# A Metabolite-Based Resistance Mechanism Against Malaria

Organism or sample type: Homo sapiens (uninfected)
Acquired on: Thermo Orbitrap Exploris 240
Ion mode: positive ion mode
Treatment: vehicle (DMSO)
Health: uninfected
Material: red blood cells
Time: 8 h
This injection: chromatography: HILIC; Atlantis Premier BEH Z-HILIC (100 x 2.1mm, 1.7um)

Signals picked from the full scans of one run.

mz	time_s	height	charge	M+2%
191.111	215	6.6e4	-	-
195.123	216	2.9e5	-	-
147.117	217	2.3e5	1	-
60.081	219	7.8e4	-	-
276.101	220	1.1e5	-	-
279.134	220	8.2e4	-	-
104.101	223	1.5e5	-	-
104.099	223	1.4e5	-	-
105.104	224	4.2e5	-	-
76.039	224	2.8e5	-	-
207.206	224	6.8e4	-	-
84.081	226	1.5e5	-	-
284.206	226	1.1e5	-	-
104.102	226	2.3e5	-	-
104.121	226	1.3e5	-	-
104.091	226	6.1e4	-	-
104.126	226	5.5e4	-	-
106.111	227	2.3e5	-	-
104.113	227	1.7e5	-	-
104.100	227	1.6e5	-	-
104.093	227	1.2e5	-	-
104.098	227	7.5e4	-	-
104.116	227	7.5e4	-	-
104.094	227	6.7e4	-	-
104.110	228	2.7e5	-	-
104.112	228	1.6e5	-	-
104.122	228	1.3e5	-	-
130.097	228	7.5e4	-	-
194.117	231	1.2e5	-	-
326.378	231	5.3e4	-	-
160.133	232	1.5e5	-	-
83.060	233	2.4e5	-	-
214.144	234	1.5e5	1	-
237.046	234	9.9e4	1	-
198.149	237	8.3e4	-	-
61.048	239	1.6e5	-	-
221.170	239	8.1e4	2	-
243.183	239	9.9e4	-	-
75.055	239	6.7e4	-	-
292.096	242	7.2e4	-	-
